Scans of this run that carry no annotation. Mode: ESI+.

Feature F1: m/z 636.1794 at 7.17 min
strong (>30%): 633.4502 634.4579
medium (5-30%): 636.1775 325.1980 633.3414 115.0837 592.2159 242.2833
weak (<5%): 337.1379 338.1439 258.7231 148.0815 306.1960 149.0604 185.0775 243.1796 335.1722 139.0727 633.5773 155.0087 193.0958 216.8796 229.1371 337.3317 505.1363 338.0927 246.9522 366.1472

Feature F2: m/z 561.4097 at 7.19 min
strong (>30%): 559.3754 117.0902 175.1311
medium (5-30%): 263.2322 561.4087 233.1711 558.3773 367.2653 151.1114 157.0934 157.1270 544.4871 111.1140 137.1072 167.0761 161.0900 261.1388 124.0426 200.1788 222.1048 245.2385 108.0881 136.1059 316.1302 438.2510 464.9236 516.3857 544.3841

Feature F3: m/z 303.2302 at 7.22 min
strong (>30%): 303.2327
medium (5-30%): 83.0849 269.2094
weak (<5%): 207.1452 89.0235 207.1814 119.0802 113.0592 145.0845 251.1946 135.1136 234.2313 289.1568 201.1450 194.1320 247.1104 81.0273

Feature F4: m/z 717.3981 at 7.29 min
strong (>30%): 337.1048
medium (5-30%): 338.1086 403.2816
weak (<5%): 715.4537 714.4491 404.2905 715.4062 715.5098

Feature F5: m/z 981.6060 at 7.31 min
strong (>30%): 601.3127
medium (5-30%): 602.3146 315.0982 603.3193 527.2359 545.2478 259.0355
weak (<5%): 499.2421 471.1802 981.6134 179.0669 601.1837 443.1713

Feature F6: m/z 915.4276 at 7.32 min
strong (>30%): 601.3122 602.3163
medium (5-30%): 315.0994 789.9841 677.9747 527.2475 179.0667 247.9344 259.0400 603.3189 545.2570
weak (<5%): 565.9780 528.2356 236.9617 471.1818 601.2021 185.9480 341.9306 601.1533 912.5756 499.2513 339.9377

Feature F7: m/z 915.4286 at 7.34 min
strong (>30%): 601.3124
medium (5-30%): 602.3158 315.0969 789.9915 677.9749 259.0361
weak (<5%): 603.3177 527.2335 545.2392 179.0686 601.2104 321.9280 247.9336 501.2595 499.2433

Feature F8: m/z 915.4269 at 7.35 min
strong (>30%): 601.3113 602.3153
medium (5-30%): 603.3190 247.9359 789.9980 677.9803 911.6407 315.0974 912.6357 259.0361 527.2323
weak (<5%): 601.2328 545.2620 499.2465 657.9606 913.5951 319.9344 565.9616 545.2296 229.9212 316.0992 451.9570 501.2585 250.9126 808.0123 179.0650 245.9429 453.1605

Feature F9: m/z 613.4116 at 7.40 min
strong (>30%): 613.4153
medium (5-30%): 539.2474 186.1292 611.4207 337.0993 610.4494 99.0843 609.9445 189.1105 117.1077 540.2417 211.1351 365.2475 601.4177 604.3431 609.9015
weak (<5%): 302.2138 338.1191 578.9055 602.1577 236.2390 544.4060 269.1192 273.1870 595.4640 601.9166 610.3339 212.0719

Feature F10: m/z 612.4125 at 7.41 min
strong (>30%): 612.4144
medium (5-30%): 186.1317 215.1464 608.8734 175.1331 539.2366 233.1711 609.9224 273.1857 161.1315 117.0892 601.4307 610.3679 540.2488 205.1029 595.3990 609.4058 171.1117 610.2995
weak (<5%): 610.4178 151.1155 317.1688 429.2962 131.0925 366.1349 594.5829 427.3568 389.2639

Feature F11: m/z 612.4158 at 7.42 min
strong (>30%): 612.4145
medium (5-30%): 318.1939 601.9076 366.7436 283.2645 121.1019 539.3839 609.4072 317.1748
weak (<5%): 157.1063 504.3415 145.0863 175.1309 365.1419 539.2336 590.3467 95.0894 233.1720 430.0550 592.4955 101.0819 117.0880 177.1147 482.0035 595.3423 176.1210 203.0205 305.1095

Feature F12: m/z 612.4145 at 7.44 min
strong (>30%): 612.4144
medium (5-30%): 117.0910 609.9407 610.4122 189.1086 610.3302 405.3580 609.3515 609.3060 129.0187 269.1891 93.0697 111.0811 427.3664
weak (<5%): 244.1603 273.1898 371.2484 446.3379 97.1046 154.0780 251.1783 299.3497 539.2441 184.0803 201.1133 230.1425 271.1949 331.2264

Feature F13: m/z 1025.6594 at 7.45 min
strong (>30%): 1025.6604
medium (5-30%): 1021.7010 1022.6993 979.6561
weak (<5%): 401.2981 1023.6933 980.6721 495.3323 1021.6215 686.4448 551.3071 326.2576 579.3748 783.8134 981.6528 875.6198 685.4493 329.2092 332.1573 445.2430 408.3712 618.2556 925.4928 643.4150 1023.6630 1013.7579 183.0613 240.0597

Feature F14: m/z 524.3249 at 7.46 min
strong (>30%): 524.3278 522.5927
medium (5-30%): 521.3395 501.3215 141.1745 279.1684 145.0899 486.8883 203.1254 372.2545 179.0716 203.1810 507.4925 125.1034 147.0779 228.1995 480.8535 135.1078 167.1460 213.0619 522.3406 477.3133 453.3515 215.1303 510.4134 439.1356 472.2818 443.3849

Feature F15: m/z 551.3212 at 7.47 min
strong (>30%): 551.3186
medium (5-30%): 549.3014 337.1005 477.2457 449.2534
weak (<5%): 549.3762 548.3914 451.2211 491.3549 159.0982 262.9052 487.7576 193.1256 449.2049 452.2639 423.3390 135.0798 224.9835 368.2462 109.0991 90.0559 244.0403 495.2687 101.0722 518.5784 99.1199 129.0600 174.0262

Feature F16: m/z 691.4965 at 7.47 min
strong (>30%): 691.4942
medium (5-30%): 689.4617 685.4238 688.5515 337.0958 688.4313
weak (<5%): 687.4363 533.4705 683.9701 151.1195 231.8069 587.2976 677.4586 173.1010 202.0412 338.1128 685.9330 510.3942 159.0963 689.6302 189.1111 378.2670 656.4131 317.1693 365.1399 448.3432 508.2547 674.4857

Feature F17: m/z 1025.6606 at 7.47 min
strong (>30%): 1025.6653
medium (5-30%): 551.3188 1021.7109 979.6426 1022.6777 537.3479 365.1391 421.1882 129.0703 790.0248 921.6381 1022.5661
weak (<5%): 386.8999 545.3790 1005.0415 444.6785 520.5258 1023.6695 123.0788 281.1107 542.3649 719.4617 923.6290 133.0637 313.2718 400.2935 761.4091 291.1554

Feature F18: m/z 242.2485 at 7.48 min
strong (>30%): 242.2495
medium (5-30%): 85.1007 83.0861 113.0974 163.9871
weak (<5%): 196.2024 223.0591 230.0053

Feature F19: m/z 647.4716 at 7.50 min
strong (>30%): 337.1058 647.4666
medium (5-30%): 338.1058 645.3910 207.1038 337.0471 641.9183
weak (<5%): 645.4327 481.2875 149.0627 276.1552 539.2860 173.1209 243.1219 249.1047 427.2520 437.0932 366.8445 91.0526 311.3199 460.2256 639.4302 133.0989 221.1422 363.2503 370.2406 438.2269 486.2869

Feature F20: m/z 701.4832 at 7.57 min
strong (>30%): 701.4829
medium (5-30%): 184.0723 687.5008 561.4902 699.4576 699.4108 262.7202 491.2787 234.9666
weak (<5%): 387.2761 536.3001 164.9284 697.4225 697.9488 267.1570 698.5353 698.9474 181.1176 506.3699 680.6421 681.6289 685.7802 306.1751 353.0242 414.7918 535.3360 536.2697 536.4207

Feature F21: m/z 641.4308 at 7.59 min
strong (>30%): 641.4377
medium (5-30%): 639.4615 117.0924 325.1961 175.1350 337.1010 638.3681 638.9702 157.1071 169.0313 186.1252
weak (<5%): 561.2355 638.6156 233.1915 389.2084 630.4232 333.2953 630.9568 348.2650 104.0687 107.0876 115.0669 349.1728 638.4458 255.1501 638.5303 265.1682 81.0287

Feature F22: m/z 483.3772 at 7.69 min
strong (>30%): 483.3781
medium (5-30%): 481.3633
weak (<5%): 85.1037 189.1139 365.1409 481.5531 125.0951 227.1229 480.5460 463.3755 97.1009 481.2688 107.0859 438.2091 93.0724 179.1062 171.0999 180.1147 353.2826 327.9516 387.4707 480.3480 95.0827 325.2047 248.1494 480.6771 169.1167 269.1594

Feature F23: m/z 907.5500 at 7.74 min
strong (>30%): 907.5510
medium (5-30%): 483.3846 903.5284 141.1645
weak (<5%): 533.3649 663.4702 903.6110 445.3109 489.3456 904.5916 499.3470 905.6046 509.2910 335.2269 387.4021 544.1950 177.1165 123.0575 286.8337 455.3716 591.4006 283.2628 415.1844 905.5127 142.9996 262.8929 372.2048 449.3257

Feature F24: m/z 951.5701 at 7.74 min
strong (>30%): 951.5773
medium (5-30%): 947.6635
weak (<5%): 483.3935 85.1016 227.1292 489.3448 521.4063 545.6595 949.5762 327.8976 523.3680 551.3471 169.0295 403.1984 535.2083 265.1404 475.3178 482.3265 526.2243 181.0525 257.0821 609.3277 614.1492 701.4302 658.9429 275.0949 517.3483 95.0888

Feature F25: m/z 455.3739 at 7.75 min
strong (>30%): 455.3759
medium (5-30%): 453.3244 453.5096 452.5129 153.0896 453.3521 97.0977 108.0806 203.1670 95.0856 315.1592 143.1136 255.2074 263.2188 123.1191 369.2372 153.1170 200.1138 219.1845 239.2304 397.3320 293.2846 335.2664 141.1288 183.9158 275.2566 452.3241 155.1053

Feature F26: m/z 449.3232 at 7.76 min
strong (>30%): 449.3245
medium (5-30%): 447.3098 81.0712 151.1086 109.0942 403.0020 219.1371 295.1742 165.0928 223.1311 124.9330 446.3486 275.2791 277.1773 447.4001 173.0205 214.1640 429.3682 413.3425
weak (<5%): 133.0998 350.1977 122.0709 302.2514 163.1497 235.9930 412.3611 435.3861 133.0805

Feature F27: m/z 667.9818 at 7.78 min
strong (>30%): 665.4338 667.9830 666.4389 665.4886 524.4713 117.0894
medium (5-30%): 302.2075 313.2318 175.1341 244.1600 365.1321 523.4737 115.0755 97.1036 220.0051 146.9834 215.1426 532.2814 279.1669 321.2281 401.2812 612.4391 186.1286 389.2559 270.7132 659.4516 665.3724 233.1877

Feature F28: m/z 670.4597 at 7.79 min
strong (>30%): 670.4600
medium (5-30%): 667.5034 667.9738 117.0915 668.4775 667.4663 175.1324 244.1676
weak (<5%): 215.1489 302.2097 659.4801 283.2674 365.1369 87.0429 293.2213 366.1410 637.9115 668.4070 397.2246 325.2002 668.6269 133.0998 343.1893 646.5908 233.1743 253.1706 279.0860 289.2507

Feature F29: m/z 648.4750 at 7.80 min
strong (>30%): 337.1051 117.0910
medium (5-30%): 175.1322 338.1081 233.1767 645.4401 646.4332 115.0763 645.4742
weak (<5%): 339.1121 349.2538 646.4724 167.0815 644.4680 146.0593 101.0956 645.3646 320.2317 338.6542 166.1252 395.2311 135.0997 645.5794 337.0476 636.4263 108.0867 120.9683 88.0474

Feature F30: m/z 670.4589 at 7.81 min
strong (>30%): 670.4584
medium (5-30%): 668.4961 667.9794 667.5134 99.0803
weak (<5%): 667.4006 117.0926 101.1010 175.1337 655.5224 659.4531 244.1645 389.2549 125.0968 233.1796 447.3198 495.3772 667.4586 482.3720 397.2267 199.1112 659.9821 132.0992 358.2574 187.1118 331.6937 95.0876 137.0990

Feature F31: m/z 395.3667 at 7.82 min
strong (>30%): 395.3630
medium (5-30%): 147.1162 81.0734 159.1164 121.1002 149.1343 133.1023 131.0799 393.3500 393.2896 280.0234 199.1455 105.0699 163.1433 125.1327 241.1983 93.0747 123.1164 162.1291 315.3133 393.2173 95.0562 145.1016 250.1696 297.2231 372.1981 109.1041 137.1341

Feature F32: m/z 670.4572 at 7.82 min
strong (>30%): 670.4558
medium (5-30%): 668.5029 667.9841 667.5038 125.0981 659.4616 659.9646 233.1769 227.1333
weak (<5%): 117.0905 215.1457 87.0429 621.4238 175.1387 186.1258 415.2357 505.3430 97.9160 109.0917 235.1684 624.3726 667.4323 81.0289 525.3510 273.1784 648.7531 194.9520 415.3883

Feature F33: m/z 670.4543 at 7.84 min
strong (>30%): 670.4561
medium (5-30%): 667.5195 667.9733 668.4711 175.1345 667.4668 244.1691 447.2865 215.1550 117.0890
weak (<5%): 101.0721 227.1013 313.2102 233.1833 666.9617 227.1374 418.2971 341.2568 454.3197 667.6782 331.2323 75.0428 251.1626 365.1329 647.4217 321.1998 617.3380 213.1031

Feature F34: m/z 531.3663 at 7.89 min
strong (>30%): 531.3620 529.4075
medium (5-30%): 203.1781 457.3244 135.1168 437.3173 415.3699 127.0733 487.3314 171.1371 179.1413 191.1871 221.2224 313.2669 529.3314 90.9768 107.9586 125.0951 175.1337 129.0989 494.4576 133.1058 169.0980 429.3205 251.1270 288.8708 430.2133 173.9942

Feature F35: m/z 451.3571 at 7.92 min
strong (>30%): 451.3623 391.3382 201.1605 203.1848
medium (5-30%): 187.1474 121.1019 205.1932 189.1662 151.0791 175.1366 183.1035 262.1952 202.1681 393.3681 83.0773 190.1630 177.1604 261.1859 105.0644 449.3526 341.2505 417.2342 107.0790 146.1030 185.1316 131.0338 229.1869 399.2392

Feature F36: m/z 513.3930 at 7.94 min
strong (>30%): 511.3931 203.1797 189.1646 227.1281 511.3458 451.3552 453.3789
medium (5-30%): 161.1306 263.2067 353.2699 498.8042 333.1736 175.1267 454.3727 99.0768 177.1637 382.2709 494.4180 249.1857 126.0966 125.0931 147.1142 195.1000 227.1689 186.1335 510.4034 123.0742 171.1147

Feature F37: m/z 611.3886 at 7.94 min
strong (>30%): 611.3934 425.3407 87.0436 426.3401
medium (5-30%): 609.4067 608.9016 283.2626 157.1236 201.0189 367.2174 435.1498 502.1628 609.0343 326.2669 125.0888 279.2612 293.2001 468.1340 497.3831 114.0963 261.1677 327.2597 473.3347 595.3384 194.1178 468.4137 239.1776 577.3936

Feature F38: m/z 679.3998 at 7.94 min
strong (>30%): 365.1375 337.1036 679.4001
medium (5-30%): 366.1378 677.4119 175.1348 117.0886 677.4659 338.1008 279.0634 339.1113 204.1535
weak (<5%): 291.2149 407.2930 115.0724 267.1624 209.0781 342.2561 233.1194 675.4344 310.2268 423.1962 312.8125 384.2531 164.0720 289.1866 505.3501 303.6679

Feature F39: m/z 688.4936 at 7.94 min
strong (>30%): 117.0908 215.1468 688.4974 233.1744 685.4859 302.7117 528.4601 337.1040 686.4824 532.3943
medium (5-30%): 219.1828 175.1401 685.4169 164.9298 89.0626 686.7389 389.2438 331.2072 510.4539 545.3795 316.2906 479.2558 175.1218 686.4376 161.0225 220.8632 133.0818 197.0121

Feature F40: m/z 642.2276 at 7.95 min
strong (>30%): 481.1415 453.1119 484.1439 583.2067 584.2147 283.2604 466.1141 540.1553 325.2008 487.3546 467.1209 455.1111 585.2090 542.1539
medium (5-30%): 99.0824 639.4823 483.1417 317.1770 569.1879 133.0895 195.0958 639.3682 615.1892 438.1128 639.7386 123.0782 140.0701 511.1158

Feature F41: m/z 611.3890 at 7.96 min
strong (>30%): 611.3875
medium (5-30%): 87.0407 425.3434 609.3992 608.9105 426.3444 608.3715 604.2922 426.2984 131.0954 608.4400 160.8644 135.0806
weak (<5%): 419.3585 445.3686 245.1451 530.7988 597.4797 145.0892 283.2675 317.1710 588.4026 240.1630 214.1059 422.3510 527.5463 588.8867 609.4883

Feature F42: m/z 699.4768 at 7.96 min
strong (>30%): 699.4810
medium (5-30%): 697.5078 117.0914 696.4707 697.9753 215.1485 697.0092
weak (<5%): 175.1313 245.1692 186.1151 186.1336 397.2223 142.9495 540.4609 459.3282 690.2274 689.7642 527.3257 572.3232 663.4825 373.1577 541.4661 691.6097 244.1664 445.2730 531.3327 126.0941 392.3863

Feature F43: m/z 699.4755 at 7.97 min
strong (>30%): 699.4785
medium (5-30%): 696.9996 697.5059 215.1406 697.4310
weak (<5%): 540.4597 159.1178 244.1620 117.0899 233.0810 175.1327 337.1041 101.0950 107.0882 360.7722 331.2041 476.8462 186.1232 688.4750 618.7530 459.3137 233.1720 687.4908 408.8677 195.1066 197.1199 475.2670 388.2573

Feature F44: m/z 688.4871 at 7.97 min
strong (>30%): 117.0904 215.1469 186.1260 244.1660 175.1332 685.4901 233.1765
medium (5-30%): 302.2059 391.2460 598.3822 238.1441 273.1916 523.4100 176.1328 686.7894 141.1606 305.2705 685.5544 686.4890 291.2036 264.2585 217.1786 517.3080 548.5474 408.3037 497.2593 529.2383 621.4207

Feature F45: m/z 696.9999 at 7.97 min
strong (>30%): 117.0899 697.0045 695.4866 302.2079 693.4923 175.1344 694.5409 186.1184
medium (5-30%): 688.4778 694.4470 695.4055 694.5085 401.2183 407.2560 337.0997 665.3004 429.2804 693.4325 331.2339 447.3027 216.1498 176.1354 679.4769 162.1369 249.0213 645.2198 187.1248 407.2993

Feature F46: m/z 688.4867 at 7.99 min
strong (>30%): 117.0907 186.1224 175.1346 81.0315 244.1687 685.4640 302.2164 390.2607 99.0786 611.4102
medium (5-30%): 262.1935 215.1431 227.1322 302.7059 686.5000 563.3784 234.1747 471.4146 407.3128 531.3859 670.5015 155.1416 313.2313 529.3956 319.1842 148.0448 271.1510 109.1016

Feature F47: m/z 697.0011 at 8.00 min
strong (>30%): 697.0021 117.0938 695.4973 688.4855 175.1331 215.1458
medium (5-30%): 563.3785 331.2307 244.1684 689.4810 302.2038 695.3509 659.4949 686.5141 176.1351 545.3740 165.0204 273.1966 329.2773 399.2157 625.8261 115.0741 693.9736 695.4437 694.5276 193.0867 401.2401 301.9973

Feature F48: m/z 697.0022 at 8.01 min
strong (>30%): 117.0901 175.1310 233.1780 447.2910 215.1430 694.5018 331.2343 688.4810 693.3987 695.4572
medium (5-30%): 389.2600 685.9958 499.2574 81.0310 340.2389 693.4629 693.5056 360.7546 692.9182 695.4083 299.7331 227.1337 401.2206 429.3496 89.0598 81.0683 243.1566 244.1595

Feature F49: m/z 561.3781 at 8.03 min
strong (>30%): 561.3763
medium (5-30%): 559.3777 249.1164 267.1583 247.2408 511.9957 507.2563 545.5048
weak (<5%): 179.1140 499.9790 545.3629 121.0794 310.3091 335.2199 231.1343 259.1250 559.1799 156.0984 288.1092 559.8681 181.1227 488.3264 558.3833 282.2653 370.8604 505.3476 517.3057 559.2587

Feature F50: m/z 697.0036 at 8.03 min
strong (>30%): 696.9982 117.0936 311.2937 302.2145 186.1236 244.1703 695.4724 233.1752 693.4913 401.2246 99.0816 331.2137 693.5428 694.4370 371.2361 693.4374
medium (5-30%): 255.1515 688.4859 273.1903 291.2168 175.1369 694.4749 495.3836 505.3422 621.4180 677.8361 157.1057 397.2185

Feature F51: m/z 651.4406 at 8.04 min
strong (>30%): 337.1046
medium (5-30%): 651.4454 338.1073 649.4561
weak (<5%): 648.4072 311.2902 648.4514 339.1273 349.2544 361.2624 331.2455 550.4467 649.3086

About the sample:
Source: Homo sapiens
Instrument: maXis
Study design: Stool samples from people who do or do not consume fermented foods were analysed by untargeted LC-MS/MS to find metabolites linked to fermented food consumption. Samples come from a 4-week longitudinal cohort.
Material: feces
Data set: Danone fermentation study
MassIVE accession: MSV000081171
